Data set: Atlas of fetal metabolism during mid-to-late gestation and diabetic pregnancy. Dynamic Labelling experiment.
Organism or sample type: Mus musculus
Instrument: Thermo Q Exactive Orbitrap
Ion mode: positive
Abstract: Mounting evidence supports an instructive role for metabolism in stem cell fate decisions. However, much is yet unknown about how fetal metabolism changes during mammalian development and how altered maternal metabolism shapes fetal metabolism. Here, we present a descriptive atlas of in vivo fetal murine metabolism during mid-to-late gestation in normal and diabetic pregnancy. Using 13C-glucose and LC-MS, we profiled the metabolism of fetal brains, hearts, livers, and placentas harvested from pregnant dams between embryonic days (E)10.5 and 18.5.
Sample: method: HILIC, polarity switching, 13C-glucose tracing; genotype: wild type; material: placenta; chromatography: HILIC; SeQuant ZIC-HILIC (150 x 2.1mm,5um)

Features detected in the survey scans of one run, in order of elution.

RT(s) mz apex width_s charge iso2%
474 339.344 5.8e3 222 - -
474 249.063 5.4e3 23 - -
478 218.149 6.6e4 17 - -
478 450.157 5.6e4 17 - -
478 423.078 4.8e4 10 - -
478 445.060 4.6e4 10 - -
478 246.156 3.8e4 17 - -
478 194.032 3.5e4 17 - -
478 189.098 3.1e4 17 - -
478 213.040 2.8e4 17 - -
478 195.016 2.8e4 17 - -
478 259.978 2.7e4 13 - -
478 229.088 2.7e4 17 - -
478 284.052 2.1e4 20 - -
478 73.040 2.1e4 17 - -
478 118.068 1.9e4 13 - -
478 546.201 1.8e4 43 - -
478 301.126 1.8e4 13 - -
478 213.015 1.6e4 39 - -
478 171.005 1.3e4 17 - -
478 269.076 1.2e4 13 - -
478 249.998 1.0e4 13 - -
478 584.157 9.4e3 33 - -
478 257.074 7.9e3 13 - -
478 124.039 7.7e3 938 - -
481 652.051 8.1e4 13 1 -
481 457.167 7.6e4 17 1 -
481 112.116 2.6e4 45 - -
481 257.041 1.5e4 13 - -
481 113.109 1.3e4 71 - -
481 246.079 8.3e3 17 - -
481 646.043 6.2e3 13 - -
485 193.094 6.3e4 43 - -
485 405.008 6.1e4 17 - -
485 144.065 5.7e4 23 - -
485 168.065 4.5e4 23 - -
485 239.031 4.0e4 20 - -
485 637.135 3.2e4 14 - -
485 123.044 2.6e4 20 - -
485 248.160 2.4e4 20 - -
